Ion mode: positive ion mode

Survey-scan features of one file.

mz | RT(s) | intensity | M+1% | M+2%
112.972 | 44 | 9.3e1 | - | -
1148.370 | 48 | 7.7e1 | - | -
484.719 | 50 | 1.1e2 | - | -
120.079 | 55 | 2.7e1 | - | -
152.063 | 56 | 1.1e2 | - | -
561.221 | 56 | 5.5e1 | - | -
115.040 | 56 | 5.0e1 | - | -
143.035 | 56 | 2.9e1 | - | -
643.178 | 56 | 1.1e2 | - | -
725.209 | 57 | 1.1e2 | - | -
1201.268 | 58 | 1.1e2 | - | -
797.159 | 58 | 1.0e2 | - | -
805.198 | 58 | 8.3e1 | - | -
1202.248 | 58 | 5.4e1 | - | -
1581.265 | 58 | 5.2e1 | - | -
304.154 | 58 | 3.2e1 | - | -
1171.156 | 59 | 1.7e1 | - | -
134.049 | 62 | 5.9e1 | - | -
499.109 | 62 | 4.0e1 | - | -
219.029 | 62 | 2.9e1 | - | -
174.902 | 62 | 2.7e1 | - | -
175.123 | 62 | 2.6e1 | - | -
805.187 | 63 | 6.8e1 | - | -
123.056 | 63 | 1.0e1 | - | -
325.111 | 63 | 3.7e1 | - | -
707.216 | 63 | 3.2e1 | - | -
397.051 | 63 | 2.6e1 | - | -
143.036 | 63 | 2.4e1 | - | -
396.045 | 64 | 5.9e1 | - | -
127.039 | 64 | 4.5e1 | - | -
106.049 | 64 | 1.3e1 | - | -
296.091 | 64 | 1.2e1 | - | -
210.940 | 65 | 2.0e1 | - | -
113.967 | 65 | 1.8e1 | - | -
133.060 | 65 | 1.7e1 | - | -
464.040 | 65 | 1.0e1 | - | -
189.052 | 66 | 2.3e1 | - | -
115.044 | 67 | 2.8e1 | - | -
210.947 | 67 | 2.5e1 | - | -
102.052 | 67 | 2.4e1 | - | -
611.080 | 67 | 9.1e0 | - | -
134.049 | 67 | 4.2e1 | - | -
337.111 | 67 | 8.4e0 | - | -
138.055 | 68 | 2.0e1 | - | -
457.101 | 68 | 9.1e0 | - | -
141.021 | 68 | 7.2e0 | - | -
101.020 | 70 | 8.1e0 | - | -
427.101 | 71 | 5.9e0 | - | -
109.023 | 71 | 6.1e0 | - | -
489.212 | 72 | 1.5e1 | - | -
115.043 | 72 | 2.8e1 | - | -
448.175 | 72 | 7.6e0 | - | -
114.070 | 73 | 1.0e1 | - | -
147.080 | 74 | 6.3e1 | - | -
490.175 | 74 | 2.4e1 | - | -
123.054 | 74 | 2.2e1 | - | -
276.124 | 74 | 9.9e1 | - | -
397.050 | 76 | 1.5e1 | - | -
111.005 | 76 | 1.5e1 | - | -
171.044 | 76 | 1.0e1 | - | -
205.117 | 77 | 7.1e0 | - | -
514.141 | 77 | 7.9e1 | - | -
145.050 | 78 | 2.1e1 | - | -
497.046 | 78 | 8.1e0 | - | -
128.042 | 79 | 7.3e0 | - | -
146.097 | 80 | 9.8e1 | - | -
157.017 | 80 | 5.4e1 | - | -
261.059 | 80 | 4.6e1 | - | -
175.112 | 80 | 4.6e1 | - | -
391.171 | 80 | 9.1e0 | - | -
224.078 | 80 | 7.7e0 | - | -
112.050 | 80 | 4.2e1 | - | -
219.124 | 80 | 3.5e1 | - | -
109.028 | 80 | 9.1e0 | - | -
471.020 | 80 | 8.1e0 | - | -
129.022 | 81 | 9.7e1 | - | -
113.968 | 81 | 1.6e1 | - | -
139.012 | 81 | 8.1e1 | - | -
111.008 | 82 | 2.5e1 | - | -
127.046 | 83 | 2.7e1 | - | -
589.084 | 83 | 2.5e1 | - | -
275.995 | 83 | 2.0e1 | - | -
492.175 | 83 | 1.3e1 | - | -
128.963 | 83 | 1.1e1 | - | -
120.080 | 83 | 8.1e0 | - | -
141.967 | 84 | 2.5e1 | - | -
308.090 | 84 | 1.9e1 | - | -
201.990 | 84 | 6.1e0 | - | -
104.057 | 84 | 5.5e1 | - | -
251.084 | 84 | 5.1e0 | - | -
133.037 | 85 | 1.0e2 | - | -
189.045 | 85 | 3.4e1 | - | -
102.054 | 85 | 1.9e1 | - | -
273.958 | 85 | 1.1e1 | - | -
233.005 | 85 | 6.1e0 | - | -
123.058 | 85 | 4.2e1 | - | -
163.091 | 86 | 8.1e0 | - | -
148.068 | 86 | 6.2e1 | - | -
114.080 | 86 | 1.1e1 | - | -
111.016 | 87 | 3.0e1 | - | -
118.090 | 87 | 1.0e1 | - | -
157.018 | 88 | 5.6e1 | - | -
143.039 | 89 | 7.7e1 | - | -
215.017 | 89 | 2.9e1 | - | -
116.067 | 89 | 1.4e1 | - | -
460.966 | 89 | 7.9e0 | - | -
222.069 | 89 | 9.3e1 | - | -
125.025 | 89 | 6.6e1 | - | -
141.024 | 89 | 6.2e1 | - | -
428.052 | 89 | 2.2e1 | - | -
113.029 | 90 | 1.0e2 | - | -
227.018 | 90 | 6.0e1 | - | -
450.989 | 90 | 5.8e1 | - | -
304.146 | 91 | 6.1e0 | - | -
184.072 | 91 | 7.1e0 | - | -
157.015 | 92 | 6.9e1 | - | -
277.043 | 92 | 4.6e1 | - | -
123.009 | 92 | 3.0e1 | - | -
682.928 | 92 | 1.4e1 | - | -
111.010 | 92 | 8.5e1 | - | -
440.985 | 92 | 5.6e1 | - | -
320.148 | 92 | 5.1e0 | - | -
440.981 | 93 | 5.9e1 | - | -
140.014 | 93 | 2.1e1 | - | -
114.988 | 93 | 7.1e0 | - | -
175.028 | 93 | 3.7e1 | - | -
589.074 | 93 | 3.7e1 | - | -
335.954 | 93 | 2.9e1 | - | -
281.041 | 93 | 6.1e0 | - | -
444.928 | 94 | 5.1e0 | - | -
215.018 | 94 | 5.8e1 | - | -
287.980 | 94 | 2.1e1 | - | -
427.035 | 94 | 1.6e1 | - | -
440.062 | 95 | 1.3e1 | - | -
328.589 | 95 | 7.1e0 | - | -
104.069 | 95 | 6.1e0 | - | -
203.062 | 95 | 1.0e1 | - | -
189.042 | 96 | 2.0e1 | - | -
201.965 | 96 | 1.2e1 | - | -
115.041 | 96 | 1.5e1 | - | -
117.936 | 96 | 7.1e0 | - | -
115.032 | 97 | 1.1e1 | - | -
357.957 | 97 | 7.1e0 | - | -
128.958 | 97 | 2.0e1 | - | -
116.067 | 97 | 1.2e1 | - | -
163.102 | 97 | 1.1e1 | - | -
131.055 | 97 | 7.1e0 | - | -
187.112 | 98 | 1.5e1 | - | -
292.980 | 98 | 6.1e0 | - | -
241.162 | 98 | 7.1e0 | - | -
675.194 | 99 | 2.6e1 | - | -
569.132 | 99 | 7.1e0 | - | -
673.186 | 99 | 1.1e2 | - | -
113.031 | 99 | 5.6e1 | - | -
158.965 | 99 | 2.3e1 | - | -
120.076 | 99 | 1.4e1 | - | -
117.932 | 99 | 8.9e0 | - | -
360.141 | 100 | 8.0e0 | - | -
205.943 | 100 | 5.1e0 | - | -
288.158 | 100 | 3.0e0 | - | -
130.974 | 100 | 1.9e1 | - | -
118.086 | 100 | 7.1e0 | - | -
165.066 | 101 | 7.1e0 | - | -
339.090 | 101 | 6.1e0 | - | -
149.050 | 101 | 5.8e0 | - | -
104.110 | 101 | 2.8e1 | - | -
131.064 | 101 | 8.1e0 | - | -
117.020 | 101 | 8.1e0 | - | -
120.068 | 103 | 1.3e1 | - | -
211.967 | 103 | 1.2e1 | - | -
138.058 | 104 | 7.1e0 | - | -
145.007 | 104 | 7.1e0 | - | -
197.906 | 104 | 6.1e0 | - | -
129.036 | 104 | 1.7e1 | - | -
207.049 | 104 | 1.0e1 | - | -
170.086 | 105 | 3.0e1 | - | -
117.941 | 105 | 9.1e0 | - | -
171.022 | 105 | 6.1e0 | - | -
337.598 | 106 | 2.5e1 | - | -
158.968 | 106 | 4.4e1 | - | -
129.018 | 106 | 1.7e1 | - | -
360.149 | 106 | 1.6e1 | - | -
102.055 | 106 | 1.0e1 | - | -
169.018 | 107 | 2.6e1 | - | -
201.958 | 107 | 6.7e0 | - | -
696.094 | 108 | 8.9e1 | - | -
284.578 | 108 | 1.8e1 | - | -
190.081 | 108 | 5.8e1 | - | -
229.160 | 109 | 1.0e2 | - | -
361.171 | 109 | 1.2e1 | - | -
297.974 | 109 | 7.2e0 | - | -
245.082 | 110 | 8.4e1 | - | -
148.052 | 110 | 2.4e1 | - | -
277.037 | 111 | 2.6e1 | - | -
130.987 | 111 | 6.8e0 | - | -
123.050 | 112 | 9.7e1 | - | -
304.162 | 112 | 2.8e1 | - | -
594.172 | 112 | 2.0e1 | - | -
217.959 | 112 | 1.9e1 | - | -
702.107 | 112 | 9.6e0 | - | -
